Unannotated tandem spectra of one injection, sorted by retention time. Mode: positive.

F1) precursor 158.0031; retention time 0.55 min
m/z (Th)	75.9357	78.9973	97.0078	106.9921	116.9620	125.0027	134.9725
Abund	9	13	37	62	22	100	15

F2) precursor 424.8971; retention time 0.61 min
m/z (Th)	90.9768	220.9351	288.9219
Abund	97	100	71

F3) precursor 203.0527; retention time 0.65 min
m/z (Th)	80.9482	120.8785	161.0965	161.9053	161.9399	179.9156	179.9507	197.9266	203.0530
Abund	7	100	12	7	13	15	18	15	57

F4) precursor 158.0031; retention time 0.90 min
m/z (Th)	78.9973	97.0078	106.9921	125.0027
Abund	11	36	62	100

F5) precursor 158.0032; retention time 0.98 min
m/z (Th)	78.9973	97.0078	106.9921	125.0027
Abund	12	34	62	100

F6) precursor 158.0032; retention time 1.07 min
m/z (Th)	78.9973	97.0078	106.9921	125.0027
Abund	11	36	60	100

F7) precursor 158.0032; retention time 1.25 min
m/z (Th)	78.9973	97.0078	106.9921	125.0027
Abund	11	37	61	100

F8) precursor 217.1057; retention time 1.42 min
m/z (Th)	83.0494	89.0600	101.0598	111.0443	111.1169	129.0549	129.0699	143.0864	155.0704	173.0812	193.9483	199.0967	217.1055
Abund	5	3	4	16	3	6	2	1	24	26	2	4	100

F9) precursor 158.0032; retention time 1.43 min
m/z (Th)	78.9974	97.0078	106.9921	125.0027
Abund	12	36	65	100

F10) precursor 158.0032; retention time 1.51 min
m/z (Th)	78.9974	97.0078	106.9922	125.0028
Abund	12	37	63	100

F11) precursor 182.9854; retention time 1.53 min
m/z (Th)	90.9479	105.0337	113.9639	131.9745	141.9589	159.9694
Abund	5	14	100	34	26	26

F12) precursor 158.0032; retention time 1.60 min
m/z (Th)	78.9973	97.0078	106.9921	125.0027	158.0030
Abund	11	35	64	100	4

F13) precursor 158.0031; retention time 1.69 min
m/z (Th)	78.9973	97.0078	106.9921	125.0027
Abund	12	36	61	100

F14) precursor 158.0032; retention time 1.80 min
m/z (Th)	78.9974	97.0078	106.9921	125.0027
Abund	12	37	63	100

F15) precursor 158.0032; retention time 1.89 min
m/z (Th)	78.9974	97.0078	106.9921	125.0027
Abund	10	36	60	100

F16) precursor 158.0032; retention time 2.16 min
m/z (Th)	78.9974	97.0078	106.9921	125.0027
Abund	11	35	61	100

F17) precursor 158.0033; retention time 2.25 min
m/z (Th)	78.9974	97.0078	106.9922	125.0028
Abund	12	38	60	100

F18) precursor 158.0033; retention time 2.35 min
m/z (Th)	78.9974	97.0079	106.9922	125.0028
Abund	13	36	59	100

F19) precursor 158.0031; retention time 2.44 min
m/z (Th)	78.9973	97.0078	106.9921	125.0027
Abund	10	37	62	100

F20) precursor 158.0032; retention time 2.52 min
m/z (Th)	78.9973	97.0078	106.9921	125.0027
Abund	11	35	59	100

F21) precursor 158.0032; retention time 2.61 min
m/z (Th)	78.9974	97.0078	106.9921	125.0027
Abund	10	38	58	100

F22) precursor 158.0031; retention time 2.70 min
m/z (Th)	78.9973	97.0078	106.9921	125.0027
Abund	11	33	60	100

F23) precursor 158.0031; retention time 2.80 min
m/z (Th)	78.9973	97.0078	106.9921	125.0027
Abund	11	35	57	100

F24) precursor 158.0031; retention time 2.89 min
m/z (Th)	78.9973	97.0078	106.9921	125.0027
Abund	14	35	63	100

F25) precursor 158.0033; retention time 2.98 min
m/z (Th)	78.9973	97.0078	102.0915	106.9921	125.0028
Abund	11	36	4	63	100

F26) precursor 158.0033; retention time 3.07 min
m/z (Th)	78.9974	95.0857	97.0078	106.9922	125.0028
Abund	13	5	36	57	100

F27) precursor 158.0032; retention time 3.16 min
m/z (Th)	78.9973	95.0857	97.0078	106.9922	125.0028
Abund	12	5	34	59	100

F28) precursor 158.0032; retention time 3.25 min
m/z (Th)	78.9974	97.0079	106.9922	125.0028
Abund	11	34	60	100

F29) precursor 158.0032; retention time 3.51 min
m/z (Th)	78.9974	97.0079	106.9922	125.0028
Abund	12	36	61	100

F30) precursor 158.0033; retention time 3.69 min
m/z (Th)	78.9974	97.0078	102.0915	106.9922	125.0028
Abund	12	35	4	62	100

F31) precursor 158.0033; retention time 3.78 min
m/z (Th)	78.9974	97.0079	106.9922	125.0028
Abund	13	37	61	100

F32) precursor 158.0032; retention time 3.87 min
m/z (Th)	78.9973	97.0078	102.0916	106.9922	125.0028
Abund	11	33	4	60	100

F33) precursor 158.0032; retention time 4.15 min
m/z (Th)	78.9974	97.0078	102.0914	106.9922	125.0028
Abund	12	38	6	61	100

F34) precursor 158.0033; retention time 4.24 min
m/z (Th)	78.9974	97.0078	106.9922	125.0028
Abund	11	34	60	100

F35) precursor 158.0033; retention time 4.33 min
m/z (Th)	78.9974	97.0078	102.0915	106.9921	125.0028
Abund	10	41	5	62	100

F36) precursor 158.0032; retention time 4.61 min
m/z (Th)	78.9974	97.0078	102.0914	106.9921	125.0027
Abund	10	36	5	61	100

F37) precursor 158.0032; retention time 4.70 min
m/z (Th)	78.9973	97.0078	102.0918	106.9921	125.0027
Abund	12	36	5	59	100

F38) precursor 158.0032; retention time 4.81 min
m/z (Th)	78.9973	97.0078	102.0914	106.9921	125.0027
Abund	12	36	5	61	100

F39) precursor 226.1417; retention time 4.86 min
m/z (Th)	84.9599	114.9884	143.9974	161.9705	162.0082	184.9698	185.1150	199.0024	215.7552	226.1419
Abund	14	2	4	3	15	9	3	2	2	100

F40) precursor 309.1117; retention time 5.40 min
m/z (Th)	117.0912	227.0595	245.0700	263.0804
Abund	16	25	100	52

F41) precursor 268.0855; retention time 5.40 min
m/z (Th)	105.0338	171.0331	189.0437	209.0491	227.0594	245.0699	263.0802
Abund	5	4	5	6	45	100	37

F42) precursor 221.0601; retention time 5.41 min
m/z (Th)	90.9768	149.0236	157.0177	174.9852	175.0281	193.0387	198.0010	198.0437
Abund	28	33	15	7	100	29	5	5

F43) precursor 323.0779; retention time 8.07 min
m/z (Th)	107.1283	172.9562	216.9823	245.0706	272.0483	273.1014	291.1113	323.0779
Abund	3	3	7	3	3	13	4	100

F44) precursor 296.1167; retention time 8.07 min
m/z (Th)	227.0595	245.0701	255.0903	273.1012	291.1117
Abund	24	23	8	100	36

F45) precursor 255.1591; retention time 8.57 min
m/z (Th)	95.0856	109.1014	111.0807	125.0964	137.0966	139.0754	149.1330	151.1488	167.1436	195.1383	255.1575
Abund	4	9	6	2	3	15	8	5	4	54	100

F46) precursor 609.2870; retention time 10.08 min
m/z (Th)	107.1189	135.1039	142.9392	167.1968	289.8185	311.1260	343.1320
Abund	6	6	22	6	6	100	89

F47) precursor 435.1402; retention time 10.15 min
m/z (Th)	115.0754	129.0183	130.0221	139.0026	146.9820	157.0138	158.0168	185.0810	186.0845	203.0452	217.0346	221.0558	260.1573	313.8381	321.1436	367.0679	369.0825	389.1078	394.1128	407.1197	412.1245	430.1364
Abund	32	79	30	8	33	33	24	20	20	6	6	7	7	4	100	9	53	67	7	55	57	7

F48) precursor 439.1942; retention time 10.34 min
m/z (Th)	286.3418	357.1476	379.1740	439.1953
Abund	5	100	42	49

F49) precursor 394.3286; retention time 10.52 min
m/z (Th)	86.0965	124.9998	149.0234	184.0736	185.0761	236.2383	264.2686	394.3293
Abund	11	6	4	100	4	8	60	69

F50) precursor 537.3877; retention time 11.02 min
m/z (Th)	281.2953	282.2794	299.0602	299.3069	300.0621
Abund	35	100	6	19	6

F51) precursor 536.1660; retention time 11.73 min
m/z (Th)	91.0576	149.0452	167.0558	239.0960	281.0514	283.0314	299.0615	344.9772	359.0281	415.0378	503.1077
Abund	11	12	28	7	12	6	100	17	9	14	5

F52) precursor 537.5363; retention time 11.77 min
m/z (Th)	91.0576	149.0452	150.0456	167.0558	168.0569	223.0643	239.0952	281.0504	281.2953	282.0508	282.2791	299.0616	299.3052	300.0623	301.0614	344.9768	345.9776	360.0306	415.0366	416.0385	504.1106	537.5338
Abund	18	22	5	39	10	6	7	10	32	8	100	88	22	93	9	12	19	10	6	20	9	8

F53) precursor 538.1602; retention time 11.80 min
m/z (Th)	91.0576	149.0452	167.0560	169.0524	281.2956	282.2780	283.2820	299.0613	299.3052	300.0629	300.3076	301.0593	346.9755	417.0336
Abund	10	5	14	4	25	100	39	45	17	21	5	47	12	14

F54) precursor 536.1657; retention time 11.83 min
m/z (Th)	91.0576	115.0549	149.0449	167.0558	281.0501	299.0616	344.9768	359.0300	414.2739	415.0350
Abund	5	5	6	33	20	100	18	10	6	9

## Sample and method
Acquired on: Q-Exactive
This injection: method: Q-Exactive LC-MS/MS; run type: blank
Data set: DOM Scripps Pier - 02162016
